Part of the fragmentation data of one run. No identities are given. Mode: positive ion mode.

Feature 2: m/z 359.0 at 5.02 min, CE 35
341.0,1.000
340.3,0.117
341.9,0.097
358.8,0.090
327.0,0.053
270.0,0.048
338.8,0.046
278.7,0.038
301.0,0.033
322.9,0.033

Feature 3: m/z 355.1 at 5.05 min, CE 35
267.0,1.000
336.8,0.554
285.1,0.067
339.2,0.066
355.0,0.054
284.3,0.044
337.9,0.041
260.8,0.039
311.0,0.037

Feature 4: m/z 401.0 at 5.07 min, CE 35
384.9,1.000
382.8,0.867
386.0,0.431
383.8,0.130
356.9,0.060
304.9,0.055
381.0,0.041
343.0,0.038
307.0,0.036
359.9,0.035
354.9,0.031

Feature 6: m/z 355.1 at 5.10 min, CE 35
267.1,1.000
336.8,0.509
285.0,0.106
266.5,0.084
339.1,0.048
337.8,0.046
310.7,0.043
319.0,0.037
326.9,0.030

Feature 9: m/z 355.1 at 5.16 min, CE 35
267.0,1.000
336.9,0.528
284.8,0.118
354.8,0.067
339.0,0.061
319.0,0.038

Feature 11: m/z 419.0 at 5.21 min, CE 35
400.9,1.000
403.0,0.115
418.8,0.094
400.2,0.085
383.0,0.073
401.8,0.065
330.0,0.043
398.9,0.042
374.0,0.040
372.8,0.039

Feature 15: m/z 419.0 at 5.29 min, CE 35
400.9,1.000
418.7,0.161
403.0,0.098
383.1,0.091
325.0,0.052
401.9,0.046
346.9,0.033
399.0,0.032
374.5,0.031

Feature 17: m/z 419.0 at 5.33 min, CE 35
400.9,1.000
403.0,0.137
401.9,0.051
330.1,0.039
391.0,0.031
382.9,0.031

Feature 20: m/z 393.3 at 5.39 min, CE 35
374.9,1.000
376.0,0.217
349.0,0.081
356.9,0.068
281.1,0.052
298.9,0.038
365.0,0.034

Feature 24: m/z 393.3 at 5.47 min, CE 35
374.9,1.000
375.9,0.281
393.0,0.129
374.3,0.084
299.0,0.067
356.9,0.064
348.7,0.062
281.2,0.057
364.8,0.051
373.0,0.041
334.6,0.038
354.7,0.031

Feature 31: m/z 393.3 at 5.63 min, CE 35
374.8,1.000
375.9,0.170
393.0,0.090
357.0,0.084
348.9,0.068
312.9,0.034
354.9,0.032
281.2,0.031

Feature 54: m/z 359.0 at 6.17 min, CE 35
340.9,1.000
358.8,0.146
317.9,0.056
270.0,0.049
341.9,0.046
342.9,0.039
314.9,0.035
287.3,0.031

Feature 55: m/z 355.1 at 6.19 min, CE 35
267.1,1.000
336.8,0.677
284.9,0.135
337.9,0.066
354.8,0.055
310.9,0.047
339.1,0.030

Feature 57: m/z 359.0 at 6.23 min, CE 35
340.9,1.000
358.9,0.109
341.7,0.063
338.8,0.046
314.8,0.037

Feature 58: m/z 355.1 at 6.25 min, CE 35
267.0,1.000
336.9,0.524
284.8,0.139
310.8,0.051
339.0,0.048
337.8,0.048
334.9,0.033

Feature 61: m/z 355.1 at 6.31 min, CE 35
267.0,1.000
336.7,0.530
284.8,0.146
338.0,0.054
355.0,0.050
339.1,0.033
310.6,0.030

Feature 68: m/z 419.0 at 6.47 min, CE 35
400.9,1.000
403.1,0.127
418.8,0.090
401.9,0.061

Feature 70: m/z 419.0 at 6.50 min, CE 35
400.9,1.000
402.9,0.117
418.7,0.104
330.1,0.039
359.0,0.038
398.9,0.036
383.0,0.035
375.0,0.035

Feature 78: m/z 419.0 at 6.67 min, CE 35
400.9,1.000
403.1,0.218
400.2,0.101
418.9,0.093
383.1,0.040
375.0,0.037
330.1,0.036
390.7,0.034

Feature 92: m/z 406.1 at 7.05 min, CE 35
388.0,1.000
226.1,0.816
244.1,0.433
202.9,0.373
388.9,0.167
361.5,0.072
345.8,0.068
389.9,0.066
326.0,0.052
406.0,0.048
316.1,0.043
348.2,0.042
327.1,0.041
286.0,0.040
305.1,0.039
367.8,0.038
391.1,0.037
330.0,0.035
196.0,0.034
368.8,0.032
228.1,0.030

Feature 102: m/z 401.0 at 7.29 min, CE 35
385.0,1.000
383.0,0.214
386.0,0.208
382.2,0.100
384.2,0.087
305.0,0.033
381.1,0.033
400.8,0.032

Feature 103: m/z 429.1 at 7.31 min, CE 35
341.1,1.000
411.1,0.680
410.4,0.291
385.0,0.179
393.0,0.163
306.8,0.113
412.1,0.084
368.8,0.084
362.9,0.071
358.7,0.061
371.1,0.058
387.0,0.056
401.1,0.045
373.3,0.044
408.8,0.042
394.0,0.042
375.0,0.042
365.1,0.042
367.2,0.042
337.5,0.041
386.1,0.036
297.1,0.036
413.1,0.036
300.9,0.032
357.3,0.031

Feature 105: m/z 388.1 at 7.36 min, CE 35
208.1,1.000
226.1,0.749
370.0,0.406
203.1,0.292
185.0,0.070
328.3,0.048
329.1,0.042
327.6,0.036
352.1,0.035
358.1,0.031

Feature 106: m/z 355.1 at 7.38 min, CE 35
267.0,1.000
336.9,0.303
284.9,0.151

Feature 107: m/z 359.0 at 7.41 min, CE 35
341.0,1.000
270.2,0.097
263.1,0.091
339.9,0.076
339.0,0.072
323.0,0.065
343.1,0.058
271.1,0.043
164.9,0.040
324.2,0.038
259.2,0.034
299.0,0.033
327.0,0.033

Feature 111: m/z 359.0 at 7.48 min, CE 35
340.9,1.000
264.9,0.171
327.0,0.068
315.0,0.068
331.3,0.052
270.0,0.052
359.0,0.051
314.2,0.047
318.2,0.047
341.8,0.044
278.7,0.037
271.1,0.037

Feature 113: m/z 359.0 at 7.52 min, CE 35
340.9,1.000
340.2,0.140
342.1,0.088
270.0,0.068
358.9,0.063
315.1,0.051
265.0,0.049
331.1,0.035
268.1,0.034
279.0,0.031

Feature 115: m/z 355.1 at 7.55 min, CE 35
267.0,1.000
337.0,0.268
285.0,0.091
337.9,0.043
339.0,0.042

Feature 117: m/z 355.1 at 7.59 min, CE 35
267.0,1.000
336.8,0.208
285.0,0.077
337.9,0.065
354.9,0.042

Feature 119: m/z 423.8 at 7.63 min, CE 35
405.8,1.000
404.8,0.714
330.0,0.417
407.0,0.202
343.4,0.171
329.2,0.159
324.8,0.157
310.0,0.137
326.0,0.135
423.9,0.115
380.2,0.113
344.1,0.110
403.5,0.091
341.1,0.086
350.4,0.081
303.0,0.080
271.9,0.074
361.7,0.067
383.3,0.064
309.1,0.055
382.6,0.048
371.9,0.045
344.9,0.044
364.1,0.042
395.3,0.039
381.0,0.037
333.8,0.037
342.1,0.037

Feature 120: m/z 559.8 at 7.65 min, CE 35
541.9,1.000
541.2,0.689
542.7,0.533
465.9,0.367
461.8,0.328
515.2,0.312
424.1,0.294
479.9,0.286
446.0,0.284
423.3,0.258
444.9,0.255
460.7,0.207
559.5,0.182
540.3,0.175
518.6,0.153
516.7,0.127
523.7,0.125
478.7,0.114
457.5,0.103
429.1,0.101
439.3,0.101
525.9,0.093
485.2,0.088
488.1,0.085
515.9,0.083
514.0,0.075
487.0,0.075
517.7,0.073

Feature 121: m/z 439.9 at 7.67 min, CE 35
421.8,1.000
421.1,0.565
422.8,0.309
341.9,0.239
359.9,0.167
359.1,0.142
345.0,0.136
340.9,0.125
439.6,0.106
395.0,0.105
393.4,0.091
407.8,0.074
324.7,0.071
419.8,0.067
396.0,0.066
315.6,0.061
326.1,0.060
397.9,0.059
378.1,0.058
380.0,0.055
398.7,0.055
159.0,0.051
337.8,0.050
409.1,0.048
413.4,0.046
358.1,0.044
356.9,0.042
406.0,0.042

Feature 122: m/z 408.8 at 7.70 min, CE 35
391.7,1.000
390.9,0.462
390.0,0.286
295.0,0.137
328.8,0.127
327.9,0.094
293.9,0.057
408.7,0.054
310.3,0.053
327.2,0.051
309.6,0.042
293.0,0.039
359.9,0.038
364.9,0.036
311.0,0.033
363.0,0.030

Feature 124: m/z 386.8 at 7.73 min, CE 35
288.7,1.000
368.8,0.509
369.7,0.391
368.1,0.217
306.9,0.147
306.1,0.126
345.9,0.115
387.1,0.102
367.5,0.089
345.0,0.058
343.1,0.045
291.9,0.036
293.0,0.031

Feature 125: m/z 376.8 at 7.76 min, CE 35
358.8,1.000
278.8,0.725
358.0,0.196
296.7,0.124
359.8,0.116

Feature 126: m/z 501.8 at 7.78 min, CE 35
403.7,1.000
484.6,0.709
483.6,0.427
386.9,0.374
460.8,0.206
402.7,0.188
421.9,0.105
421.0,0.098
501.7,0.089
482.6,0.075
386.3,0.062
340.1,0.049
381.4,0.037
365.8,0.036
388.0,0.035
466.5,0.031

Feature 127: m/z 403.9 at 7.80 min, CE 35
386.8,1.000
385.8,0.265
387.9,0.141
304.8,0.089
305.9,0.065
384.8,0.060
322.8,0.047
324.0,0.047
288.9,0.038
284.7,0.037
362.8,0.031

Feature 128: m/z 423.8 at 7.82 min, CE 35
405.9,1.000
405.1,0.498
343.9,0.390
406.9,0.274
329.9,0.250
325.0,0.239
343.2,0.169
382.7,0.163
302.9,0.128
325.9,0.118
380.2,0.116
381.7,0.112
364.8,0.078
263.1,0.068
340.7,0.064
376.7,0.063
396.0,0.060
323.8,0.058
350.8,0.056
423.6,0.055
272.0,0.055
389.2,0.047
395.2,0.047
326.7,0.045
334.9,0.045
304.9,0.043
344.7,0.040
377.4,0.039

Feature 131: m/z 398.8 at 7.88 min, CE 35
300.8,1.000
381.0,0.434
380.2,0.204
381.9,0.177
383.0,0.130
318.9,0.087
318.1,0.060
370.5,0.059
283.7,0.050
354.9,0.035

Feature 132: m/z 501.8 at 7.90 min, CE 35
484.0,1.000
483.0,0.239
403.3,0.205
421.8,0.130
386.9,0.128
485.1,0.126
404.1,0.107
408.0,0.091
474.2,0.080
457.2,0.078
272.1,0.070
404.8,0.066
420.8,0.054
460.0,0.054
460.9,0.046
482.4,0.046
443.2,0.043
473.6,0.041
501.9,0.040
387.9,0.038
365.0,0.037
458.0,0.035
381.2,0.033
471.8,0.033
481.2,0.031
425.0,0.030

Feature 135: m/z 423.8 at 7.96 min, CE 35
405.0,1.000
405.9,0.704
329.9,0.323
379.7,0.245
406.7,0.190
378.4,0.165
394.0,0.159
404.3,0.118
329.0,0.110
271.9,0.100
344.0,0.098
343.1,0.081
342.4,0.080
308.7,0.074
309.7,0.066
326.0,0.062
226.1,0.060
396.0,0.059
381.6,0.058
377.5,0.058
341.4,0.057
311.9,0.055
368.8,0.051
310.7,0.047
297.1,0.047
411.5,0.045
382.8,0.045
306.1,0.045

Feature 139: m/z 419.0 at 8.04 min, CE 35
400.9,1.000
403.0,0.222
325.0,0.190
304.9,0.145
400.2,0.065
372.8,0.052
375.0,0.052
330.0,0.038
329.1,0.038
383.0,0.035
389.2,0.033
399.1,0.033
374.1,0.033
402.0,0.032

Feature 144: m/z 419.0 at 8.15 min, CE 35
400.9,1.000
403.2,0.103
324.8,0.094
305.0,0.086
401.8,0.043
418.7,0.035
374.4,0.032

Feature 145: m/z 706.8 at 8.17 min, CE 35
688.9,1.000
688.1,0.916
593.0,0.693
592.3,0.639
570.0,0.502
570.9,0.440
627.7,0.358
689.8,0.351
612.9,0.279
677.3,0.241
660.9,0.241
612.0,0.236
610.1,0.215
545.9,0.188
633.7,0.186
380.0,0.184
607.0,0.161
643.4,0.156
542.1,0.156
399.4,0.134
670.5,0.130
574.0,0.129
587.5,0.128
577.8,0.127
634.4,0.126
559.3,0.126
663.2,0.124
697.1,0.119

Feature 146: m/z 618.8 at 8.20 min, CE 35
600.8,1.000
599.8,0.325
524.9,0.319
504.8,0.300
503.7,0.277
482.9,0.231
523.9,0.176
521.7,0.128
547.1,0.126
481.8,0.124
574.9,0.110
602.0,0.108
574.0,0.092
571.6,0.084
618.9,0.083
529.8,0.081
588.2,0.081
491.1,0.076
575.7,0.060
556.8,0.058
407.9,0.057
553.8,0.056
522.7,0.050
597.6,0.050
586.6,0.050
244.1,0.048
556.1,0.041
532.8,0.041

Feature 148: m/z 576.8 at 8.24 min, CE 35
558.9,1.000
558.1,0.819
440.8,0.509
463.0,0.465
483.0,0.399
482.0,0.323
461.6,0.248
311.1,0.232
497.2,0.224
401.2,0.193
516.9,0.177
531.4,0.175
500.7,0.160
559.9,0.151
546.1,0.123
431.0,0.121
532.5,0.120
415.3,0.111
563.4,0.103
419.4,0.099
505.2,0.098
389.0,0.096
363.4,0.089
281.3,0.088
577.1,0.081
320.3,0.071
284.9,0.070
411.0,0.067

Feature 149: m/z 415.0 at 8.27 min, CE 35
326.9,1.000
396.9,0.643
301.0,0.132
344.8,0.074
371.0,0.068
397.9,0.066
321.1,0.055
319.0,0.047
370.0,0.042
299.4,0.033

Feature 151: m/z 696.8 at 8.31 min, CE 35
561.0,1.000
678.6,0.426
582.9,0.291
560.1,0.179
603.0,0.127
582.2,0.088
679.7,0.087
564.1,0.069
650.9,0.053
624.0,0.052
596.2,0.034
602.1,0.034
507.4,0.032
634.2,0.032

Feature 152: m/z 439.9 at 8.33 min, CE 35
421.9,1.000
421.1,0.459
439.8,0.216
344.9,0.096
302.9,0.069
423.0,0.065
396.2,0.063
158.9,0.055
325.9,0.053
398.0,0.041
345.9,0.039
354.2,0.033
411.4,0.033

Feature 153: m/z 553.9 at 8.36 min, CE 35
536.0,1.000
535.1,0.646
459.9,0.355
536.8,0.278
440.0,0.272
438.9,0.236
494.1,0.201
418.1,0.176
509.1,0.176
457.7,0.161
159.1,0.136
438.1,0.130
480.6,0.126
434.1,0.124
417.2,0.110
511.7,0.098
526.8,0.097
482.4,0.093
522.9,0.092
496.8,0.082
458.8,0.081
281.0,0.080
524.4,0.079
373.2,0.078
383.1,0.078
384.2,0.070
492.2,0.070
410.5,0.068

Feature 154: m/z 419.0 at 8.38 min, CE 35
400.9,1.000
403.0,0.247
325.0,0.107
304.9,0.090
330.0,0.066
339.1,0.033
418.7,0.031

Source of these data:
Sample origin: Homo sapiens
Acquired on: Thermo LTQ XL
Preparation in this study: Sweat pooled, frozen, lyophilized; SDS-PAGE in 2 gels (175 ug peptides or 2 ug protein), slices excised, in-gel digested, reversed-phase nanoLC-MS/MS (Easy-Spray PepMap) on LTQ XL.
This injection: treatment: exercise on treadmill; method: gel loaded with 175ug_Peptide; material: sweat; fraction: gel slice 2
Project: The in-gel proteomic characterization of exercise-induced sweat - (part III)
